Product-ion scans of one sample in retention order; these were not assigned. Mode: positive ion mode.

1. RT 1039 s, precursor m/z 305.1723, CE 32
51.9404[15%] 67.9351[21%]
68.9430[3%] 82.9450[3%]
84.9380[7%] 90.9769[5%]
102.9477[5%] 144.9587[3%]
183.8565[3%] 184.8658[5%]
185.8725[3%] 200.8541[3%]
201.8659[27%] 202.8733[63%]
203.8796[20%] 204.8827[3%]
215.8795[3%] 216.8904[10%]
217.8601[6%] 218.8681[75%]
218.9170[3%] 219.8750[27%]
220.8840[100%] 221.8840[10%]
230.8648[8%] 232.8825[5%]
234.8994[20%] 242.9046[14%]
259.1441[3%] 259.8406[3%]
272.9519[4%] 276.8557[5%]
277.8498[8%] 290.9624[32%]
291.9624[5%] 302.7745[3%]

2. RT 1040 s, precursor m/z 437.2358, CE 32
80.9477[3%] 86.0961[3%]
131.1347[2%] 184.0744[12%]
203.8836[2%] 277.0058[2%]
304.8715[2%] 379.8780[2%]
437.2306[100%]

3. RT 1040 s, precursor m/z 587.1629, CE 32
80.9476[21%] 264.2662[47%]
587.1562[100%]

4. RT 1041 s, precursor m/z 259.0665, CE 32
51.9406[2%] 58.0657[2%]
67.9355[5%] 80.9483[3%]
84.9380[3%] 167.0188[11%]
170.1185[4%] 183.0163[6%]
185.0300[31%] 197.0297[12%]
201.0257[7%] 201.8663[8%]
203.8840[4%] 212.9780[2%]
213.0290[3%] 215.0404[100%]
218.8675[14%] 219.8755[14%]
220.8843[4%] 227.0512[8%]
231.0383[6%] 245.0508[94%]

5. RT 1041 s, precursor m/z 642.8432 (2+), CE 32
126.0550[35%] 138.0550[29%]
144.0654[27%] 168.0658[11%]
186.0761[37%] 200.9852[8%]
204.0867[54%] 236.9904[6%]
237.9884[5%] 242.9928[5%]
252.2688[10%] 260.0065[7%]
261.0033[12%] 264.2685[100%]
265.2717[15%] 279.0025[22%]
279.9992[24%] 282.2794[9%]
297.0096[5%] 298.0098[5%]
320.0263[6%] 321.0226[10%]
332.0262[7%] 333.0257[17%]
339.0248[6%] 381.0327[10%]
382.0320[9%] 399.0434[6%]
400.0411[6%] 502.4995[7%]
520.5103[16%] 521.5084[6%]
844.6207[10%] 918.5461[10%]
919.5440[12%] 920.5585[5%]

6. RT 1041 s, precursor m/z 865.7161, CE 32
86.0964[9%] 125.0001[7%]
184.0735[100%] 865.7155[3%]

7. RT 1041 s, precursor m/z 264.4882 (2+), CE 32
57.9351[16%] 72.9375[15%]
74.9379[19%] 80.9477[6%]
82.0649[6%] 90.9777[7%]
96.9379[8%] 106.9602[8%]
124.9714[6%] 128.9633[5%]
135.9707[10%] 136.9535[6%]
146.9752[18%] 162.9907[6%]
190.8736[8%] 193.8803[6%]
205.0722[5%] 206.8667[10%]
208.8828[14%] 209.8812[15%]
210.8796[13%] 218.9556[7%]
220.4443[20%] 220.9449[8%]
224.8788[12%] 227.4521[100%]
227.9521[36%] 229.4496[9%]
229.9525[12%] 234.4596[43%]
234.9603[7%] 236.4573[44%]
236.9570[9%] 243.4631[19%]
271.9091[6%] 289.9187[13%]

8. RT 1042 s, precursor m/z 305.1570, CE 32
51.9403[6%] 67.9350[9%]
68.9425[1%] 82.9436[1%]
84.9376[3%] 90.9764[2%]
102.9480[2%] 118.9424[1%]
144.9587[1%] 183.8543[1%]
184.8625[2%] 185.8703[1%]
201.8657[10%] 202.8734[26%]
203.8802[7%] 216.8902[5%]
217.8603[2%] 218.8682[30%]
219.8753[12%] 220.8840[39%]
221.8843[4%] 230.8680[3%]
232.8851[2%] 234.8992[7%]
236.8796[2%] 242.9048[5%]
258.8468[1%] 259.1389[1%]
259.8413[2%] 272.9525[2%]
276.8537[2%] 276.9499[1%]
277.8515[3%] 290.9630[11%]
291.9650[1%] 305.1582[100%]

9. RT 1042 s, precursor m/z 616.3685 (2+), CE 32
138.0548[3%] 226.0688[5%]
252.2694[3%] 264.2685[100%]
265.2722[13%] 282.2794[5%]
347.0938[6%] 365.1055[5%]
388.1214[17%] 406.1318[3%]
497.2553[3%] 502.4979[4%]
550.1667[4%] 616.3594[18%]
712.2290[29%] 713.2280[5%]
730.2379[42%] 731.2388[8%]

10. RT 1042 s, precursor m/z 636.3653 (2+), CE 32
138.8496[2%] 138.8748[1%]
226.0681[2%] 347.0951[2%]
365.1057[2%] 388.1224[6%]
406.1377[2%] 550.1750[3%]
636.3635[100%] 722.5534[7%]
723.5607[3%] 884.6080[17%]
885.6093[6%] 1046.6396[2%]
1249.7261[52%] 1250.7284[28%]

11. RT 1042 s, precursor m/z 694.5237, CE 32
80.9478[7%] 138.9079[2%]
226.0707[1%] 325.2131[6%]
326.2189[3%] 388.1255[2%]
636.3596[2%] 694.5293[100%]

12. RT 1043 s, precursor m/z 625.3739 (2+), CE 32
87.3248[4%] 138.0549[13%]
168.0643[5%] 193.0897[4%]
204.0876[7%] 215.9453[6%]
226.0677[6%] 264.2686[100%]
265.2733[13%] 302.7992[6%]
347.0910[5%] 388.1148[10%]
616.3652[18%] 616.8683[14%]
712.2279[38%] 713.2252[7%]
730.2351[40%] 731.2260[8%]
884.6043[9%]

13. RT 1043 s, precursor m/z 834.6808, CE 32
184.0733[2%] 654.6186[1%]
834.6812[100%]

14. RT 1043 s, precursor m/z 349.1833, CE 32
139.0151[2%] 200.8793[3%]
216.8738[2%] 218.8899[3%]
236.8061[1%] 268.9895[1%]
272.9816[8%] 302.9472[4%]
320.9606[5%] 349.1831[100%]

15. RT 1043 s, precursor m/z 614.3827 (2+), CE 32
101.4187[3%] 104.1071[13%]
138.0546[9%] 204.0882[4%]
264.2688[100%] 265.2732[4%]
292.3015[7%] 555.3792[19%]
763.5049[3%]

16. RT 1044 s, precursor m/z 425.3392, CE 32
80.9482[5%] 281.1364[4%]
357.1462[3%] 365.1933[20%]
425.3403[100%]

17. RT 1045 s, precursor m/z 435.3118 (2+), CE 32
69.0342[37%] 71.0858[45%]
80.9480[40%] 81.0343[23%]
85.0284[65%] 90.9777[28%]
95.0866[31%] 97.0290[100%]
116.9823[19%] 127.0388[48%]
145.0509[53%] 177.9683[73%]
184.0312[22%] 184.0728[24%]
216.1868[26%] 217.4454[21%]
236.9935[33%] 237.9904[36%]
264.2691[63%] 278.9720[22%]
302.7930[34%] 425.8100[30%]
426.3113[31%] 829.9315[29%]

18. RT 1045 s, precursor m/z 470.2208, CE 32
80.9479[8%] 112.8994[6%]
158.9660[6%] 201.8660[8%]
202.8721[11%] 203.8815[14%]
217.8589[9%] 218.8706[6%]
219.8763[10%] 302.7863[15%]
329.1737[10%] 391.2644[7%]
407.8352[15%] 455.8882[16%]
470.2177[100%]

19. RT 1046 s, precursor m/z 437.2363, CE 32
74.0149[2%] 203.8801[2%]
323.9314[2%] 437.2341[100%]

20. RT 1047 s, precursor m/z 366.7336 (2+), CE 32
53.4957[9%] 81.1016[8%]
93.0699[8%] 135.1189[9%]
138.0549[16%] 158.0490[8%]
184.0724[84%] 184.1035[8%]
187.5388[9%] 202.8692[12%]
203.8749[26%] 218.8647[15%]
219.8674[40%] 220.8734[17%]
221.8834[17%] 231.8660[12%]
304.6981[8%] 307.2686[11%]
319.9189[18%] 320.9235[17%]
337.9310[100%] 338.9345[45%]
357.2287[17%] 357.7301[34%]
366.7307[10%]

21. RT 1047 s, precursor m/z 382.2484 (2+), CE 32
57.0702[3%] 71.0857[3%]
81.0702[3%] 86.0964[12%]
93.0704[4%] 95.0858[3%]
104.1072[4%] 121.1018[3%]
125.0008[5%] 135.1170[2%]
184.0735[100%] 185.0774[3%]
237.9913[3%] 256.0041[2%]
258.0048[3%] 259.0019[10%]
264.2694[4%] 279.1368[9%]
280.1435[4%] 286.1453[4%]
293.1525[17%] 293.6540[5%]
294.1581[8%] 300.1618[4%]
356.7277[21%] 357.2303[29%]
357.7294[49%] 358.2323[3%]
366.2366[4%] 366.7375[11%]
373.2467[3%] 373.7419[7%]
468.2122[6%] 530.3884[2%]

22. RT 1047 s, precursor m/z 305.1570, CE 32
51.9403[6%] 67.9351[10%]
68.9427[2%] 83.9296[1%]
84.9381[3%] 102.9481[3%]
144.9576[2%] 183.8554[1%]
184.8633[2%] 185.8707[2%]
200.8589[2%] 201.8654[11%]
202.8734[28%] 203.8793[8%]
204.8817[1%] 216.8897[5%]
217.8609[3%] 218.8682[34%]
219.8752[12%] 220.8840[43%]
220.9339[2%] 221.8843[5%]
230.8677[4%] 232.8855[3%]
234.8996[7%] 236.8787[2%]
242.9049[6%] 248.8764[1%]
272.9531[2%] 276.8530[2%]
277.8518[2%] 290.9625[12%]
291.9650[2%] 305.1578[100%]

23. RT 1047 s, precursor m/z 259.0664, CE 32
51.9405[3%] 58.0658[3%]
67.9351[4%] 84.9377[2%]
167.0194[11%] 170.1186[4%]
183.0157[4%] 185.0294[28%]
197.0300[14%] 201.0253[6%]
201.8658[7%] 203.8840[4%]
212.9745[3%] 213.0291[6%]
215.0404[100%] 218.8690[15%]
219.8759[16%] 220.8834[3%]
227.0482[6%] 231.0395[5%]
232.8831[2%] 245.0510[98%]
245.1344[2%]

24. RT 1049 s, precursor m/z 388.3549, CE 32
80.9477[1%] 97.0808[1%]
97.0955[1%] 134.1169[1%]
184.0738[1%] 356.2362[1%]
388.3550[100%]

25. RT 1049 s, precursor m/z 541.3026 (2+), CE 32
85.0279[9%] 91.0391[10%]
97.0283[10%] 127.0396[7%]
145.0500[5%] 160.9747[5%]
176.9689[5%] 177.9680[5%]
188.9685[4%] 200.9695[7%]
201.9678[4%] 218.9802[4%]
219.9794[4%] 236.9914[11%]
237.9896[9%] 252.2671[6%]
264.2684[100%] 265.2718[14%]
279.0002[9%] 279.9996[10%]
280.9983[4%] 282.2797[7%]
322.0092[6%] 369.7400[10%]
370.2461[11%] 370.7425[5%]
381.0345[9%] 382.0314[13%]
399.2173[7%] 450.7701[9%]
451.2678[10%] 451.7683[7%]
502.4968[7%] 520.5132[14%]
521.5114[4%] 682.5593[7%]

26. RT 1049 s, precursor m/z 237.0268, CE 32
59.9303[5%] 71.0492[22%]
73.0472[19%] 76.9325[12%]
82.9442[11%] 85.0644[9%]
90.9758[7%] 91.0563[7%]
93.9347[8%] 94.9425[13%]
106.9438[54%] 106.9596[7%]
107.0508[11%] 108.9592[100%]
116.9833[8%] 120.9584[7%]
122.9736[12%] 126.9690[13%]
130.9996[5%] 132.9791[8%]
146.9943[6%] 148.9710[15%]
150.9909[17%] 158.9936[6%]
160.9748[10%] 161.0091[9%]
177.0060[10%] 189.0051[10%]
190.9848[7%] 191.0191[21%]
205.0043[8%] 207.0703[21%]
209.0347[16%] 222.9546[16%]
223.0638[97%] 225.0789[7%]

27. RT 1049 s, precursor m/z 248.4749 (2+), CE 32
56.5904[15%] 62.2925[19%]
64.1975[17%] 90.7296[17%]
99.0442[39%] 115.0749[22%]
131.0000[22%] 146.9747[27%]
147.9902[50%] 159.0654[98%]
159.2860[19%] 186.0061[29%]
188.0216[100%] 189.0057[38%]
216.0954[31%] 217.0074[33%]
220.0418[31%] 220.4444[31%]
227.4506[67%] 227.9523[45%]
229.4489[27%] 233.1548[53%]
234.0296[55%] 235.0194[23%]
236.4573[23%] 289.9236[25%]
416.6945[19%]

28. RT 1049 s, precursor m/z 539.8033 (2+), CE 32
145.2626[17%] 264.2686[100%]
265.2698[16%] 299.1655[47%]
313.1789[42%]

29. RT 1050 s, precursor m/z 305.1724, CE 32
51.9403[12%] 67.9351[23%]
68.9429[2%] 84.9378[6%]
96.9375[2%] 102.9481[5%]
183.8560[3%] 184.8645[5%]
185.8700[4%] 200.8585[4%]
201.8658[27%] 202.8733[63%]
203.8803[19%] 204.8838[3%]
216.8900[12%] 217.8603[5%]
218.8681[75%] 219.8746[27%]
220.8839[100%] 220.9346[2%]
221.8844[9%] 230.8661[8%]
232.8811[7%] 234.8998[18%]
236.8780[4%] 242.9048[14%]
248.8758[2%] 259.1398[2%]
259.8431[3%] 272.9517[5%]
276.8561[4%] 276.9450[2%]
277.8517[6%] 290.9614[27%]
291.9628[2%] 294.9616[2%]

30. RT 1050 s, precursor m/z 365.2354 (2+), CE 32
80.9477[4%] 90.9767[3%]
200.8596[5%] 201.8631[2%]
202.8736[26%] 203.8765[4%]
216.8940[2%] 218.8681[41%]
219.8690[3%] 220.8844[15%]
230.8673[4%] 318.9182[20%]
319.9232[2%] 336.9312[100%]
337.9327[10%] 350.9464[5%]

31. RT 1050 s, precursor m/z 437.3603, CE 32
109.3327[1%] 203.8852[1%]
437.3611[100%]

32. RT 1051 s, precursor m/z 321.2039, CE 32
67.9350[5%] 72.9374[7%]
80.9475[7%] 82.9442[6%]
83.9305[6%] 84.9372[7%]
102.9486[7%] 163.0062[11%]
186.8634[7%] 188.8790[23%]
189.8856[7%] 200.8904[8%]
202.8758[9%] 203.8681[10%]
204.8732[38%] 205.8795[10%]
206.8895[53%] 218.8863[14%]
219.8911[7%] 220.8703[22%]
221.8803[17%] 222.8826[42%]
224.8966[6%] 232.8681[11%]
234.8821[6%] 246.8867[6%]
250.8758[7%] 258.9453[6%]
274.9408[6%] 288.9292[11%]
288.9965[6%] 289.1867[10%]
292.9505[10%] 306.9409[58%]
307.9467[7%] 321.2019[100%]

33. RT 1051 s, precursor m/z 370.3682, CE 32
51.9405[3%] 57.0706[3%]
71.0862[4%] 80.9481[4%]
93.9414[3%] 95.0863[4%]
119.0865[5%] 184.0758[10%]
202.8730[27%] 218.8686[16%]
219.8803[4%] 220.8846[16%]
234.9006[3%] 262.2559[4%]
285.0132[3%] 286.9330[5%]
292.9250[7%] 304.9401[33%]
310.9349[24%] 311.2944[100%]
318.9685[3%] 322.9515[51%]
324.9493[8%] 328.9444[8%]
335.3970[5%] 336.9716[9%]
341.8987[4%] 342.4047[6%]
342.8904[6%] 349.4099[4%]
370.3635[60%]

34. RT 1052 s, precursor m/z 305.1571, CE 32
51.9403[6%] 67.9351[10%]
68.9425[1%] 84.9378[3%]
102.9482[2%] 183.8558[1%]
184.8644[2%] 185.8702[2%]
200.8580[1%] 201.8655[12%]
202.8301[1%] 202.8732[28%]
203.8803[9%] 204.8820[1%]
216.8899[5%] 217.8596[2%]
218.8680[34%] 218.9174[1%]
219.8745[13%] 220.8840[44%]
221.8867[5%] 230.8654[3%]
232.8819[3%] 234.8997[7%]
236.8794[2%] 242.9047[6%]
248.8787[2%] 259.8418[2%]
272.9517[2%] 276.8554[1%]
276.9474[1%] 277.8524[2%]
290.9634[12%] 291.9621[2%]
294.9578[1%] 305.1580[100%]

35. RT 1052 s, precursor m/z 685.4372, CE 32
73.9982[1%] 100.9485[1%]
184.0737[9%] 685.4356[100%]

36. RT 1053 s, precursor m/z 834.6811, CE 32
98.9465[1%] 184.0768[1%]
203.0539[1%] 207.9998[1%]
654.6149[1%] 834.6820[100%]

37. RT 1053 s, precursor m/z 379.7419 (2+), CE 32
60.0809[3%] 67.0542[2%]
86.0963[15%] 95.0853[2%]
100.1123[4%] 102.0912[2%]
104.1072[3%] 125.0000[4%]
184.0736[100%] 184.1018[2%]
185.0768[5%] 251.1236[3%]
251.6229[4%] 252.1216[2%]
259.0010[10%] 260.2376[2%]
262.2530[7%] 264.2669[2%]
273.9988[2%] 318.1715[5%]
370.2429[8%] 370.7365[51%]
371.2385[19%] 379.7419[12%]
496.2440[3%]

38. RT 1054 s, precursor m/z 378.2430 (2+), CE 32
55.0548[3%] 67.0540[3%]
69.0707[2%] 79.0541[3%]
86.0963[9%] 93.0704[2%]
95.0856[3%] 104.1069[3%]
184.0734[32%] 196.9307[3%]
214.9433[2%] 237.9942[3%]
250.1189[5%] 250.6168[7%]
255.0056[3%] 256.0031[28%]
260.1331[3%] 262.2539[14%]
274.0093[3%] 314.1678[3%]
325.3815[3%] 328.3999[3%]
332.1772[6%] 340.4037[6%]
340.9022[6%] 341.4056[3%]
349.4095[15%] 349.9091[15%]
350.1653[3%] 350.4088[5%]
358.4112[3%] 358.9161[3%]
368.7394[15%] 369.2379[100%]
369.7399[35%] 434.1781[4%]

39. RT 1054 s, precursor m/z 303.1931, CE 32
67.9360[11%] 80.9478[22%]
90.9765[11%] 167.8670[11%]
168.8756[11%] 186.8830[12%]
196.8714[11%] 199.8706[22%]
200.8782[43%] 201.8827[13%]
202.8872[17%] 212.8647[12%]
214.9159[17%] 216.8728[61%]
217.8853[22%] 218.8897[93%]
226.8791[29%] 228.8749[11%]
230.8814[13%] 231.8714[12%]
232.8940[34%] 240.9092[19%]
244.8909[85%] 245.8903[14%]
256.8907[30%] 257.8398[20%]
260.8876[26%] 271.0385[10%]
271.1522[20%] 274.9047[100%]
275.8526[36%] 288.9712[25%]
303.1914[90%]

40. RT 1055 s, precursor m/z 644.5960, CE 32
161.1342[1%] 644.5958[100%]

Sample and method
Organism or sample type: Homo sapiens
MS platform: Thermo Q Exactive HF-X Orbitrap
Clinical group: low semen quality
Material: seminal plasma
Birth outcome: Live birth
Sample: chromatography: Reversed phase; Acquity UPLC HSS T3 C18 (100 x 2.1mm, 1.8um); seminal quality: LSQ
Study: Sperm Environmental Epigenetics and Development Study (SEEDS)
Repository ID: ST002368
